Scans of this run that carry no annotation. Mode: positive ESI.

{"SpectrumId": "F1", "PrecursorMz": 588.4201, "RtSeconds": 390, "peaks": [[276.1010, 7], [290.1902, 5], [306.0272, 59], [320.1101, 6], [331.9141, 48], [332.9081, 100], [333.9378, 14], [342.8846, 6], [443.0482, 14], [444.0663, 5], [459.9235, 9], [460.9913, 34], [461.9812, 14], [553.0571, 4]]}

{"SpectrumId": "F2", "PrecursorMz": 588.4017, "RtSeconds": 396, "peaks": [[290.0397, 100], [292.0061, 14], [306.0661, 21], [320.0889, 50], [332.8829, 17], [443.0372, 15], [461.0382, 24], [461.9582, 24], [487.1492, 13], [552.0892, 13], [555.1387, 15], [569.1158, 33], [570.1012, 25], [571.2117, 27]]}

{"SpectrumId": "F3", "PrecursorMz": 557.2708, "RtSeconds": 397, "peaks": [[290.0662, 100], [291.0669, 19], [360.1261, 10], [506.0689, 13], [506.9754, 11], [520.1254, 12], [525.9959, 10], [526.1868, 14], [527.0580, 14], [527.2460, 25], [538.1561, 48], [539.1686, 34], [540.1223, 25], [541.1068, 15]]}

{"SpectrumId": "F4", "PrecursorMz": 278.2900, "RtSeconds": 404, "peaks": [[133.1071, 21], [176.0035, 15], [187.0378, 26], [190.0520, 20], [200.0282, 34], [203.0883, 14], [204.0797, 42], [205.0237, 30], [218.0564, 30], [222.9993, 17], [228.0512, 35], [229.0863, 18], [246.0441, 69], [247.0321, 100]]}

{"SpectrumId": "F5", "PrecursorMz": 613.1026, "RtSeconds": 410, "peaks": [[268.1280, 17], [280.0863, 28], [298.1157, 15], [310.1064, 20], [325.1604, 23], [328.1320, 100], [459.1926, 18], [461.1373, 23], [461.6689, 21], [495.1273, 44], [564.1610, 27], [577.2081, 17], [593.1514, 29], [595.1088, 24]]}

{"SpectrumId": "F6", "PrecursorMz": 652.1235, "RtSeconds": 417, "peaks": [[291.0729, 15], [350.0894, 100], [351.0936, 96], [352.0811, 18], [353.9659, 22], [356.0965, 27], [365.9633, 14], [383.1096, 30], [384.0667, 19], [387.1557, 26], [395.9607, 28], [524.9656, 19], [589.1169, 32], [633.0879, 54]]}

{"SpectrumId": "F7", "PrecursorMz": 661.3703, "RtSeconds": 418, "peaks": [[280.1118, 11], [325.1236, 100], [326.1091, 19], [525.1150, 8], [576.1490, 8], [596.0257, 8], [607.1111, 8], [614.1780, 10], [624.8057, 17], [625.1093, 38], [641.1181, 14], [642.7238, 8], [643.1182, 43], [644.1512, 13]]}

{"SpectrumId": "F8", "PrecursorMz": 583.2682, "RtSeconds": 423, "peaks": [[166.0218, 15], [177.0879, 66], [248.0708, 100], [250.0299, 22], [266.0743, 23], [284.0920, 19], [302.1569, 19], [429.0945, 35], [446.1046, 21], [447.0995, 22], [464.0996, 16], [547.0393, 15], [564.1230, 26], [565.1735, 25]]}

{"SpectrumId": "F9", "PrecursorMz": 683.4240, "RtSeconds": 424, "peaks": [[276.1180, 13], [290.0888, 23], [293.0984, 9], [320.0863, 51], [321.0862, 10], [368.1074, 10], [369.0287, 13], [386.0353, 100], [387.0535, 17], [537.0221, 18], [621.1290, 10], [647.1330, 7], [651.1109, 9], [665.2868, 8]]}

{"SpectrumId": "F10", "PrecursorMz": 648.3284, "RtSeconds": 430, "peaks": [[310.9634, 5], [321.9547, 5], [332.9592, 5], [333.9750, 6], [334.9550, 21], [360.9342, 4], [361.9609, 9], [362.9576, 8], [364.9337, 13], [389.9400, 8], [391.9245, 100], [392.9210, 25], [519.9326, 5], [520.9415, 5]]}

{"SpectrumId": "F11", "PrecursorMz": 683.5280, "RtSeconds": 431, "peaks": [[292.0077, 13], [322.0467, 10], [323.0158, 2], [354.0681, 7], [489.1381, 4], [550.9914, 2], [615.1481, 3], [619.1797, 11], [620.2457, 8], [646.1176, 8], [646.4555, 3], [647.1371, 2], [648.1325, 100], [649.1035, 10]]}

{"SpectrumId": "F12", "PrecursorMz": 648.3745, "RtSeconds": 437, "peaks": [[310.8079, 5], [311.9227, 4], [321.8712, 10], [332.8823, 4], [333.8751, 9], [334.9294, 15], [360.9052, 9], [361.9285, 6], [364.9762, 19], [391.8803, 100], [392.8961, 29], [393.9391, 6], [461.0196, 5], [470.9986, 5]]}

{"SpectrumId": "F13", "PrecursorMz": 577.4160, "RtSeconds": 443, "peaks": [[179.9965, 20], [196.0628, 10], [262.0475, 9], [280.0681, 100], [427.1497, 9], [429.0984, 9], [443.0963, 16], [459.1660, 49], [460.1450, 11], [541.2264, 17], [558.6611, 10], [558.9572, 16], [559.1912, 23], [561.1854, 10]]}

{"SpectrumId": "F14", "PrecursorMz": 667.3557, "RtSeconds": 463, "peaks": [[209.9751, 10], [306.0475, 14], [320.1530, 51], [321.0830, 16], [322.0467, 17], [336.9774, 14], [338.0968, 60], [339.1548, 14], [370.0292, 100], [371.0527, 18], [539.1068, 15], [605.0941, 35], [648.0967, 11], [652.0683, 15]]}

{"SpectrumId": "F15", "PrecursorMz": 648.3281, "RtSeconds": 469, "peaks": [[320.1234, 13], [330.9848, 5], [333.9460, 5], [334.9229, 11], [350.0968, 100], [351.0798, 14], [361.9188, 8], [362.9464, 4], [364.9165, 14], [391.9249, 62], [392.9110, 27], [519.9183, 18], [520.9766, 10], [547.9797, 12]]}

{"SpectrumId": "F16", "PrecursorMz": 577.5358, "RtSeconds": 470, "peaks": [[196.0678, 21], [232.1259, 19], [250.0154, 43], [280.0547, 100], [361.0851, 19], [414.1089, 21], [429.1434, 45], [459.0837, 61], [527.1471, 24], [543.1605, 39], [558.5820, 25], [558.9182, 19], [559.1395, 26], [561.1370, 24]]}

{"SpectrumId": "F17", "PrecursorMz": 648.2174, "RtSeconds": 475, "peaks": [[310.8907, 8], [320.0780, 7], [333.9457, 8], [334.9538, 31], [350.0901, 100], [351.1442, 16], [361.9059, 13], [362.9266, 11], [364.9549, 17], [389.9246, 7], [391.9053, 93], [392.9059, 22], [488.8308, 11], [519.9817, 10]]}

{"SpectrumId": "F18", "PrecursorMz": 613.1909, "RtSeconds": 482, "peaks": [[316.1422, 12], [430.0186, 10], [449.1264, 10], [459.0898, 10], [530.1179, 11], [548.1154, 57], [549.1129, 24], [566.1293, 17], [577.0942, 49], [578.1387, 16], [580.0049, 14], [594.0117, 24], [595.1112, 100], [596.1149, 41]]}

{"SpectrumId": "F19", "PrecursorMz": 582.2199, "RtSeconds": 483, "peaks": [[298.0848, 28], [372.0949, 33], [429.0869, 37], [446.0897, 35], [447.0936, 40], [464.0816, 25], [466.1187, 30], [546.1586, 24], [547.1409, 46], [548.1703, 26], [563.1400, 100], [563.8287, 23], [564.1588, 60], [565.1500, 63]]}

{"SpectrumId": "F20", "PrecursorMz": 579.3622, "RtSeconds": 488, "peaks": [[250.1355, 19], [287.0314, 11], [312.0789, 81], [313.1084, 13], [399.0926, 10], [401.0894, 12], [443.0927, 15], [461.1195, 16], [479.0932, 31], [499.2262, 11], [543.1936, 11], [549.1511, 19], [561.1675, 100], [562.1777, 22]]}

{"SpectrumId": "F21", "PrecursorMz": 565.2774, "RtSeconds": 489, "peaks": [[250.0295, 11], [447.1323, 15], [464.0401, 10], [517.1750, 33], [528.2643, 9], [532.1071, 15], [533.2144, 12], [541.8020, 12], [542.3979, 13], [542.7023, 13], [543.1466, 11], [546.1713, 47], [547.1602, 100], [548.1310, 27]]}

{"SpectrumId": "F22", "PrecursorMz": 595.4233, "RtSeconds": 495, "peaks": [[328.1508, 63], [387.1857, 13], [413.1367, 27], [425.1378, 14], [459.1713, 22], [461.1645, 22], [477.1437, 38], [523.2795, 20], [541.1870, 100], [542.1801, 39], [559.2548, 50], [560.1740, 13], [577.1310, 67], [578.1227, 12]]}

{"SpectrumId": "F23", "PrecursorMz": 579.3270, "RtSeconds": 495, "peaks": [[250.1564, 15], [279.9556, 13], [312.1080, 52], [401.0696, 14], [443.1281, 28], [461.0819, 41], [479.1030, 40], [480.0486, 22], [483.2073, 12], [543.1494, 23], [544.1746, 18], [549.1402, 18], [561.1562, 100], [562.1160, 50]]}

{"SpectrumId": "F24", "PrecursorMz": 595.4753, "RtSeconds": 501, "peaks": [[280.0890, 10], [298.0763, 17], [328.1072, 14], [412.1828, 12], [413.1304, 11], [459.1443, 17], [477.1217, 14], [541.1729, 23], [545.1631, 9], [546.2600, 10], [559.1631, 22], [563.1720, 8], [577.1505, 100], [578.2435, 24]]}

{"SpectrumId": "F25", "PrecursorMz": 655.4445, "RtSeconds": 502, "peaks": [[291.0047, 9], [493.1057, 7], [507.1245, 41], [508.1472, 15], [525.1239, 100], [526.1297, 35], [537.1313, 24], [538.0881, 7], [555.0900, 33], [605.1356, 45], [605.7457, 6], [606.1331, 14], [623.1017, 31], [637.0719, 17]]}

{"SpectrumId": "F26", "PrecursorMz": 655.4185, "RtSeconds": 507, "peaks": [[507.1112, 56], [508.0932, 26], [525.1333, 100], [526.1173, 34], [537.0835, 40], [555.1119, 35], [605.1403, 41], [606.2492, 17], [607.1249, 19], [619.1848, 9], [623.0869, 31], [636.1667, 11], [637.1594, 36], [638.2433, 15]]}

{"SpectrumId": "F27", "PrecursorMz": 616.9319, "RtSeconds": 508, "peaks": [[290.1050, 9], [296.0980, 13], [297.1706, 3], [298.0630, 2], [318.0065, 3], [320.0883, 100], [321.0792, 20], [585.1652, 2], [597.0778, 5]]}

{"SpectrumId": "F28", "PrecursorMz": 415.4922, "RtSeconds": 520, "peaks": [[117.0103, 4], [119.1079, 100], [120.0879, 8], [127.0363, 6], [133.0644, 19], [151.0616, 3], [247.0567, 7], [259.0667, 4], [277.0370, 13], [279.0709, 10], [295.0483, 38], [397.1205, 18], [398.1900, 5]]}

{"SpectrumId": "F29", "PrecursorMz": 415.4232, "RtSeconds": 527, "peaks": [[117.0543, 4], [119.1005, 100], [120.1503, 4], [126.9965, 6], [133.0988, 11], [134.0776, 4], [144.9867, 4], [150.9852, 3], [277.0413, 18], [279.0103, 5], [294.9998, 38], [397.1163, 22], [398.1542, 14], [402.7093, 3]]}

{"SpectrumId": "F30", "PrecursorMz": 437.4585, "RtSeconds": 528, "peaks": [[258.9973, 14], [273.0697, 22], [303.1083, 100], [323.1588, 13], [337.1104, 17], [350.9934, 31], [355.0343, 14], [377.0230, 11], [396.9866, 49], [415.1139, 11], [416.0188, 12], [418.2491, 11], [420.1231, 17], [426.4946, 11]]}

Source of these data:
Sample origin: Fungi
Instrument: amaZon X
Preparation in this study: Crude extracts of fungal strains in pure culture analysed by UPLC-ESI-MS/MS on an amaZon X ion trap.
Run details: material: crude extract of pure fungal culture; setting: root endosphere isolate; method: UPLC-ESI-MS/MS, amaZon X
Dataset: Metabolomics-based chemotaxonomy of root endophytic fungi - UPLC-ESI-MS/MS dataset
